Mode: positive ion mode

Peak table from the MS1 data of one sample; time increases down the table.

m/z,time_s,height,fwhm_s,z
540.447,470,3.9e3,3,1
558.353,470,7.0e3,3,-
744.575,471,6.2e3,3,-
91.008,471,2.5e3,26,-
351.225,471,1.4e4,3,1
345.208,471,7.7e3,3,1
383.311,471,7.4e3,3,-
700.488,471,6.0e3,15,1
289.250,471,5.1e3,3,1
419.214,471,3.1e3,3,-
501.378,471,2.5e3,3,1
99.512,472,1.1e4,24,-
494.317,472,7.4e3,35,-
538.482,472,2.9e3,3,-
457.350,472,3.0e3,4,1
358.276,472,2.6e3,3,-
539.346,473,2.0e4,3,1
559.130,473,9.4e3,3,1
744.565,473,6.4e3,8,-
371.098,473,4.5e3,2,1
355.068,473,3.5e3,3,1
512.501,473,2.0e4,3,1
100.956,473,5.8e3,26,-
100.510,473,4.6e3,26,-
167.986,473,3.5e3,87,-
165.989,473,8.8e3,92,-
384.313,473,2.5e3,5,-
282.281,474,2.6e3,9,-
98.960,474,1.6e4,24,-
439.338,474,4.6e3,4,-
733.555,474,2.9e3,24,-
489.361,474,7.8e3,78,1
516.389,475,3.7e3,4,-
140.995,475,1.3e4,32,-
91.504,475,1.2e4,30,-
868.545,476,9.3e3,37,1
145.954,476,3.7e3,26,-
565.362,476,1.4e4,3,1
217.104,476,6.9e3,7,-
428.335,476,6.9e3,13,1
134.117,476,5.1e3,11,-
865.519,476,3.7e3,37,-
143.959,477,8.8e3,25,-
893.557,477,6.3e3,38,1
142.987,477,6.0e3,26,-
328.320,477,5.1e3,3,-
184.985,477,1.7e4,26,-
186.981,478,6.6e3,26,-
472.364,478,5.8e3,13,-
329.270,478,4.2e3,11,2
835.657,478,3.9e3,3,-
560.417,478,3.1e3,3,-
218.148,478,2.7e3,3,-
384.307,478,2.5e3,10,-
230.141,478,2.5e3,14,-
882.491,479,3.9e3,41,-
713.499,479,5.0e3,9,-
538.332,479,1.2e4,3,1
604.435,479,4.0e3,10,-
280.095,479,3.6e3,3,-
536.407,479,8.2e3,8,-
111.020,479,5.1e3,31,-
383.278,479,3.5e3,7,-
363.180,480,3.6e3,3,-
307.263,480,3.0e3,3,-
280.099,480,7.9e3,12,-
256.264,480,7.6e3,1,-
393.214,480,6.8e3,2,-
132.055,480,3.5e3,1,-
603.537,481,5.5e3,4,-
638.450,481,4.5e3,12,1
559.383,481,2.8e3,12,-
760.864,481,2.1e4,21,-
389.197,481,1.7e4,3,1
377.241,481,1.7e4,3,1
734.567,481,1.5e4,66,-
744.573,481,6.9e3,4,-
770.591,481,5.6e3,16,-
835.666,481,4.9e3,20,-
564.339,481,4.7e3,3,-
763.608,481,4.0e3,47,-
371.224,481,3.2e3,2,-
513.216,481,2.5e3,3,-
184.072,481,1.6e4,46,-
518.357,481,1.2e4,4,1
772.615,481,8.6e3,45,1
766.546,481,7.7e3,12,-
735.587,481,3.6e3,29,-
745.594,481,3.2e3,48,-
562.418,482,5.2e3,8,1
540.341,482,2.5e3,2,-
665.465,482,7.7e3,83,-
603.532,482,5.4e3,14,-
718.574,482,2.9e3,45,-
422.302,482,4.6e3,6,1
522.381,482,3.0e3,3,-
279.092,483,2.1e4,104,1
166.105,483,4.0e3,16,-
217.104,483,6.3e3,2,-
522.389,484,3.5e3,5,-
550.425,484,2.8e3,20,-
559.391,484,2.5e3,9,-
744.579,485,6.4e3,2,-
564.438,485,1.8e4,4,1
586.420,485,1.1e4,3,1
197.173,486,1.9e4,96,-
372.291,486,1.6e4,6,1
770.502,486,6.6e3,5,-
748.524,486,1.0e4,25,-
731.530,486,5.2e3,10,-
218.151,486,2.9e3,9,-
792.582,486,3.5e3,8,-
466.533,486,2.6e3,4,1
414.270,487,2.6e3,14,-
472.357,487,2.5e3,3,-
540.534,487,1.4e4,4,1
199.188,487,6.7e3,118,-
229.142,487,5.5e3,4,-
546.392,488,6.7e3,4,1
744.566,488,6.2e3,6,-
568.372,488,3.3e3,4,1
339.287,489,1.5e4,3,1
713.443,489,5.3e3,12,1
625.391,489,2.1e4,11,1
741.533,489,8.2e3,33,-
750.540,489,6.7e3,40,1
700.488,489,6.1e3,3,-
740.530,489,5.9e3,8,-
818.597,489,5.2e3,3,1
872.536,489,5.0e3,3,1
236.070,489,4.9e3,35,-
791.546,489,4.7e3,4,-
774.537,489,3.8e3,2,-
568.566,489,3.5e3,13,-
858.596,489,3.4e3,5,-
822.530,489,3.3e3,21,-
802.519,489,3.0e3,7,1
414.337,489,2.9e3,2,-
597.341,489,2.9e3,10,-
599.503,489,2.6e3,42,1
747.488,489,2.5e3,3,-
766.568,489,1.8e4,3,1
854.565,489,1.8e4,3,1
380.208,489,1.8e4,3,1
265.253,489,1.3e4,4,1
876.567,489,1.2e4,3,1
790.554,489,1.1e4,4,-
783.074,489,1.1e4,2,-
413.266,489,1.1e4,27,1
848.541,489,7.9e3,3,1
824.551,489,7.8e3,11,1
816.582,489,7.7e3,3,1
301.075,489,7.7e3,13,1
666.478,489,7.0e3,32,1
808.871,489,6.7e3,2,-
749.522,489,6.4e3,15,-
725.830,489,5.2e3,2,-
820.521,489,5.0e3,20,1
437.196,489,3.9e3,18,1
846.528,489,3.6e3,4,1
341.180,489,3.6e3,4,-
771.499,489,3.4e3,20,-
327.224,489,3.2e3,3,-
362.237,489,2.9e3,17,-
745.482,489,2.7e3,4,-
729.584,490,4.1e3,25,-
896.534,490,3.3e3,4,1
767.545,491,3.0e3,27,-
158.153,491,2.9e3,110,-
774.612,491,4.1e3,14,-
365.303,492,7.3e3,3,1
612.439,492,4.9e3,4,-
590.453,492,6.8e3,4,1
720.591,492,2.7e3,4,-
383.203,493,8.6e3,21,-
236.073,493,4.8e3,7,-
218.151,493,2.9e3,15,-
194.153,493,1.4e4,123,-
681.576,493,4.0e3,4,1
400.304,493,3.7e3,58,-
280.098,493,3.3e3,6,-
351.289,493,2.8e3,3,-
744.565,494,5.3e3,3,-
354.284,494,6.5e3,67,-
421.232,494,2.8e3,24,1
720.581,494,2.6e3,3,-
451.317,494,1.3e4,3,1
836.616,494,4.0e3,3,-
651.566,495,4.6e3,4,1
341.303,496,2.6e3,3,-
719.628,497,1.0e4,3,1
230.141,497,2.6e3,6,-
790.564,497,5.3e3,11,-
796.594,497,3.3e3,12,-
735.571,497,4.4e3,37,-
512.502,498,3.6e3,5,1
560.415,498,3.0e3,20,-
399.250,498,2.9e3,21,-
622.443,498,2.5e3,52,-
229.142,498,7.7e3,5,-
